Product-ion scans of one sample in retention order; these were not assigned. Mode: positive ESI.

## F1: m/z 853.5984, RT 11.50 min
#m/z	rel_int %
173.1635	32
187.1021	29
226.9517	100
243.9368	61
263.1266	32
311.0196	29
317.1004	47
347.1772	30
362.9313	75
399.9654	30
415.2583	30
427.3586	30
430.9092	47
448.9120	35
454.8224	39
509.5821	31
516.3918	29
597.4011	31
603.3947	32
649.5211	30
688.4034	34
715.6075	30
789.5444	45
791.4634	34
801.4586	38
850.5346	34
851.5493	51
851.6863	44

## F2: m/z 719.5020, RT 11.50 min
#m/z	rel_int %
158.9672	16
173.0980	17
181.0509	15
226.9497	100
233.1630	17
244.9201	18
253.1521	16
294.9348	19
305.1611	15
307.1601	18
309.0256	18
322.1817	19
325.1895	21
327.0010	17
373.2141	16
419.1244	20
430.9622	16
451.1752	18
474.3059	17
527.4454	17
551.3607	16
615.5533	17
653.6821	16
657.3051	16
716.5021	27
716.6320	16
717.5290	74
717.6145	23

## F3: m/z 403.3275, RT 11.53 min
#m/z	rel_int %
125.0614	76
158.9627	54
167.0324	87
179.1038	86
181.0857	54
193.1228	62
197.0787	83
219.1508	82
221.1235	63
231.1100	54
235.0998	52
237.1091	58
240.8906	55
249.1808	55
275.1271	63
277.1380	89
280.0714	59
299.1999	68
331.2182	65
333.2025	59
335.2292	56
343.1909	62
347.2602	54
359.2512	85
364.2367	65
364.9055	55
401.2702	100
401.3148	86

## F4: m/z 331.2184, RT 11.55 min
#m/z	rel_int %
120.0903	90
136.8269	75
171.1238	100
193.0479	65
201.1338	82
227.0701	92
246.1423	73
252.7687	67
273.1602	84
326.6911	80
328.3913	51
329.1997	63

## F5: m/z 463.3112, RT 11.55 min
#m/z	rel_int %
93.0697	41
96.0853	41
111.1150	39
139.0750	40
163.1122	39
174.0601	41
181.0801	53
193.0756	57
206.9934	39
207.1452	39
208.9941	41
209.1227	43
215.0918	38
233.1171	42
245.1503	41
247.1613	51
289.1027	52
304.2262	40
321.1924	48
325.1568	50
348.1973	45
387.2075	44
402.3087	49
443.3481	38
460.8051	40
461.2780	74
461.3505	100
461.3839	51

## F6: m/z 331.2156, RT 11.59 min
#m/z	rel_int %
121.0977	66
135.1039	100
228.1415	77
237.9795	25
262.1020	55
275.1609	43
285.1629	74
299.1954	57
328.0948	60
329.1913	85

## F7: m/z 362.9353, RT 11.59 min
#m/z	rel_int %
158.0276	16
158.9652	100
165.0878	15
165.1671	14
178.0898	20
193.1028	16
203.1056	17
205.0418	15
205.0874	14
219.8667	15
226.9485	57
237.1481	18
249.1862	19
263.2025	21
275.1625	16
289.2036	16
293.1057	16
303.1884	19
320.2436	18
321.2095	17
332.9834	17
356.7232	19
360.2532	14
360.3734	18
360.7984	14
361.1906	25
361.2297	75
361.2694	58

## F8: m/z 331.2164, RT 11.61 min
#m/z	rel_int %
95.0481	80
109.0995	100
119.0825	45
121.9689	80
122.0986	45
123.1168	94
209.1867	57
240.2573	45
259.1335	37
272.1700	92
273.1428	45
301.1648	71
305.1743	61
313.1884	88
329.1524	78
329.1923	63

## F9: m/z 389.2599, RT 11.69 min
#m/z	rel_int %
87.0492	27
94.9571	32
122.0966	24
144.9834	25
153.1450	29
165.0883	30
167.1044	24
183.0703	26
183.1484	28
191.0621	29
193.0757	25
203.1090	25
207.0680	27
235.1303	22
237.1460	25
252.1238	24
259.1692	27
279.1261	28
279.1561	24
317.1605	27
319.2424	29
325.1786	27
329.1999	22
345.1551	32
345.2069	25
387.1699	31
387.2461	100
387.2780	25

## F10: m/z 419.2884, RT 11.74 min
#m/z	rel_int %
133.0323	35
179.1060	38
197.1230	40
199.0923	40
205.1142	40
221.1525	41
233.1168	38
247.1360	50
263.1344	41
267.1205	46
273.1394	40
329.1776	38
333.1592	50
333.2453	36
345.1396	39
358.2288	37
359.2269	69
359.2655	74
371.2202	37
386.2245	36
403.2529	42
414.5072	55
416.3083	41
417.1637	43
417.2516	91
417.2990	100
417.3245	67
417.4258	35

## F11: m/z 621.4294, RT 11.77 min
#m/z	rel_int %
121.0998	20
137.1039	20
163.0736	19
195.0964	17
211.0963	16
222.1537	18
226.9503	56
235.1721	16
244.9253	16
252.1260	17
263.0920	16
265.1395	16
280.1335	17
285.2165	16
305.1668	16
340.2902	17
370.4032	16
477.2630	17
520.5760	25
521.5767	16
553.3135	20
555.3754	20
590.3850	17
618.5074	23
619.3639	48
619.3956	29
619.4948	42
621.4222	100

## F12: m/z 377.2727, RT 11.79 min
#m/z	rel_int %
101.0603	16
111.0370	21
135.1154	19
138.0602	19
139.0840	16
139.1122	16
151.0360	16
173.0187	17
177.0924	16
193.0837	17
206.0861	16
237.1112	15
262.1277	18
265.1039	20
302.2394	16
309.1363	21
309.1608	18
313.1737	20
315.3506	16
318.1526	18
319.1154	26
319.1849	16
343.1822	18
360.2615	18
374.6712	16
375.2389	100
375.3289	19
377.2718	17

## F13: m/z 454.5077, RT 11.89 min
#m/z	rel_int %
110.1085	37
132.9915	34
155.1097	48
163.0797	34
198.2207	33
205.1227	32
226.2522	62
230.2523	37
240.2644	66
244.8738	35
254.2838	100
258.2812	38
259.2851	37
275.1244	36
277.1750	33
285.0737	42
286.1617	37
286.3194	35
321.2077	42
352.3853	35
385.1837	35
390.2673	38
397.2322	37
413.2686	42
436.4880	42
436.4970	36
452.3076	42
452.4836	33

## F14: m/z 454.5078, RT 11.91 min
#m/z	rel_int %
109.1189	17
130.1605	16
160.0412	16
182.1883	20
184.9821	18
212.2371	17
226.2539	100
230.2455	21
238.0419	20
253.0857	20
257.1804	20
258.2719	19
268.3008	19
273.2258	17
289.0931	19
303.1550	16
303.2313	17
325.0103	16
325.1611	18
329.1714	18
361.2537	19
366.4093	17
385.1314	16
385.1900	19
391.2212	23
391.2802	19
436.4882	26
452.2499	19

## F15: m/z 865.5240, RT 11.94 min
#m/z	rel_int %
132.9845	79
200.1445	51
201.1059	53
227.9560	54
233.1813	67
256.9824	55
277.1414	54
278.1130	63
307.0856	100
319.1843	62
336.9296	53
347.1980	59
349.1603	53
361.2384	51
362.9264	88
367.1827	53
403.0082	53
421.2214	51
449.2537	53
472.3271	53
472.4006	58
522.6006	90
566.8956	71
650.5107	54
775.6273	64
795.5309	77
796.3788	55
801.4774	73

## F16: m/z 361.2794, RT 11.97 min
#m/z	rel_int %
65.9413	54
90.9838	49
96.9774	47
111.0798	48
112.0721	39
129.0732	35
136.0874	59
137.0993	45
147.1125	37
148.0797	46
148.9796	36
158.9678	100
175.1391	36
179.0671	43
180.9363	40
191.0656	42
193.0764	41
226.9525	36
245.1202	38
272.1681	47
299.1388	39
302.2623	32
307.1609	45
317.2005	35
317.2502	36
341.1707	40
344.3396	32
359.2321	32

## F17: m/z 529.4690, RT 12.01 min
#m/z	rel_int %
97.1027	44
109.1041	57
137.0595	93
163.0745	50
164.0851	56
174.9387	52
175.1494	49
180.9976	47
194.0924	48
207.1314	51
226.9477	69
241.1413	47
275.1440	46
277.1761	72
324.1894	47
371.2408	49
443.3525	69
459.2780	46
461.1994	50
471.2771	54
473.3447	48
487.3659	75
511.4744	47
526.3267	52
526.8565	49
527.2958	62
527.3654	60
527.4348	100

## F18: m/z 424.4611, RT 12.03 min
#m/z	rel_int %
111.0816	48
123.0354	72
125.1082	43
137.1082	39
139.0752	45
169.0397	37
172.1070	39
172.1700	82
179.1065	41
179.1784	47
193.0841	74
200.1967	100
212.1221	51
222.9088	37
223.0812	40
228.2286	40
251.1199	43
252.9716	42
263.1286	37
275.1206	37
287.1267	47
289.2148	41
339.3891	51
346.1803	48
357.1833	37
363.2195	42
367.2004	42
421.2418	44

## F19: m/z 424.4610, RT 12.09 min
#m/z	rel_int %
97.1006	7
109.1039	4
154.1539	4
155.1416	4
170.1957	4
172.1708	100
173.1769	13
186.1926	9
198.8541	4
200.2030	11
201.2027	8
227.8387	4
228.2349	5
237.1121	6
251.1198	4
251.1545	4
253.1108	4
256.2574	5
263.1249	4
267.1229	4
295.1512	4
309.1339	4
310.2337	4
324.1816	4
339.2422	4
361.2571	4
421.3356	4
422.2291	4

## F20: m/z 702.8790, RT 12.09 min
#m/z	rel_int %
101.0606	10
213.7921	8
226.9525	100
237.1152	9
240.2145	13
282.2138	9
310.1286	9
335.1794	8
362.9277	42
362.9804	8
363.9327	12
425.7922	10
427.3131	10
430.9135	13
445.2632	10
475.4377	8
495.8849	10
510.5557	9
520.9607	9
601.4795	13
604.8865	9
611.5412	9
699.4143	11
699.5825	17
699.6212	13
700.5339	18
700.5710	10
700.6373	19

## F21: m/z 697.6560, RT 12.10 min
#m/z	rel_int %
161.9933	21
177.1222	20
192.1587	27
222.1101	21
223.1019	21
223.1346	22
226.9512	100
263.1188	22
271.0323	24
277.1479	22
294.9382	37
352.8988	25
357.1718	20
359.1267	21
362.9279	27
383.1376	21
418.3097	25
421.4295	26
430.9207	22
444.8853	20
446.9531	29
490.4396	21
507.1436	21
565.5282	20
566.8906	20
665.4278	20
695.4507	21
695.5973	34

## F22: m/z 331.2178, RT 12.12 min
#m/z	rel_int %
115.0704	39
119.9527	70
173.0816	66
188.0473	58
191.0588	50
193.0807	70
193.1775	23
201.1136	53
207.1132	62
215.1263	47
245.1155	72
268.2599	50
269.1375	78
269.1637	36
312.3291	78
318.1172	70
329.1050	77
329.1952	100

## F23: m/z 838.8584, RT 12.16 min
#m/z	rel_int %
62.0156	27
107.9632	21
175.1250	21
226.9538	35
235.1695	33
255.0931	21
265.1788	20
294.9386	21
303.1956	21
362.9261	29
393.0684	22
430.9153	100
498.9007	29
499.9208	21
501.3904	22
507.1245	22
522.5966	25
566.8910	82
566.9427	24
573.0380	21
573.1905	23
634.8718	20
702.8623	86
703.8770	31
770.8438	34
835.6074	49
835.6347	21
835.7491	25

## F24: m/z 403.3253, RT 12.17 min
#m/z	rel_int %
59.9470	63
123.0395	74
133.9153	63
138.0604	69
147.0466	81
153.0560	74
157.0011	76
179.0727	73
221.1081	65
229.1048	76
231.0671	69
255.1565	66
259.1270	81
272.1699	66
287.1530	89
299.1682	69
301.1785	84
314.2141	85
331.1341	65
339.2415	79
343.1756	65
343.3044	69
347.1466	74
362.1194	68
371.1857	92
377.2316	69
387.2657	100
401.2898	65

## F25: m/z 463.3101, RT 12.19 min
#m/z	rel_int %
110.0411	44
121.0618	37
150.0666	39
153.0214	45
158.9667	39
193.1167	37
200.1721	37
207.9678	39
219.1414	40
235.0961	38
235.1297	54
235.1663	36
242.9733	36
262.1569	46
265.1430	37
283.1567	40
289.1394	36
293.1808	36
306.2285	37
309.1716	37
330.2074	37
349.1518	36
368.0287	36
375.2442	40
377.2804	39
461.2806	100
461.3276	69
461.3570	79

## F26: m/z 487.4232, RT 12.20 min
#m/z	rel_int %
121.0670	57
134.0995	61
155.0718	65
179.1406	58
216.9267	59
221.1702	54
249.1083	66
251.1255	52
252.1389	52
257.0868	61
263.1149	52
303.1851	58
305.1706	96
318.2132	52
333.1652	54
335.1772	54
335.2145	61
353.1275	53
364.3002	54
383.2145	59
391.2433	58
404.3265	65
420.3218	59
421.1955	56
429.3798	58
467.2395	62
485.3492	100
485.3894	86

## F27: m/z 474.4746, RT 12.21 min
#m/z	rel_int %
124.1213	45
135.0091	46
153.0830	50
172.1116	52
174.1070	64
179.1033	46
219.1296	53
227.7960	57
235.1266	49
249.1832	100
250.1927	66
307.2079	49
318.1883	47
331.1664	49
337.1550	48
351.2226	53
387.2877	57
389.2117	47
402.2161	46
409.2922	51
415.2691	48
417.3278	46
433.3232	51
441.7620	55
458.3375	97
471.3377	74
472.3805	46
472.4716	66

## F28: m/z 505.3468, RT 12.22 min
#m/z	rel_int %
137.0624	23
181.0878	29
184.8866	23
207.1321	23
226.9590	23
251.1980	23
254.2830	23
290.2098	34
293.1783	27
349.1576	24
351.2524	25
371.1586	37
377.2241	23
393.1904	23
400.2467	23
415.3138	23
447.2615	25
457.2796	26
459.3740	35
461.3270	25
485.4087	34
502.3487	24
502.4527	28
503.2877	57
503.3061	79
503.3650	69
503.4117	100
503.4437	33

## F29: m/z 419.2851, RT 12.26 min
#m/z	rel_int %
90.9774	42
105.0123	49
118.0470	39
125.1217	40
133.9848	43
137.0990	48
158.9755	42
165.0527	42
207.0970	42
222.1460	45
233.1115	40
249.1811	43
251.7166	40
263.1644	43
285.1440	42
289.1473	95
293.1374	50
316.2612	45
317.1964	43
323.1508	43
359.2161	64
359.2675	62
363.1705	41
373.2951	40
401.2604	53
402.1978	40
417.2405	76
417.2998	100

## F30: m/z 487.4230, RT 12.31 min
#m/z	rel_int %
106.9483	36
124.0551	39
149.0617	36
177.8779	46
181.1284	44
191.0676	36
194.0864	49
217.0798	41
217.1048	37
233.1142	38
235.0906	36
261.1016	37
317.1710	54
333.2386	40
359.1831	44
419.2708	54
421.2379	37
427.3500	36
429.2559	38
429.3446	42
429.3808	55
443.3248	45
445.3596	46
450.7395	55
456.2877	37
471.3466	52
485.3156	59
485.3931	100

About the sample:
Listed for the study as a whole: Acropora, Porites
MS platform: maXis
Material: coral or algae tissue disc
Extract: 70% methanol
Method: maXis qTOF positive mode
Transect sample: E
Setting: Starbuck island
Dataset: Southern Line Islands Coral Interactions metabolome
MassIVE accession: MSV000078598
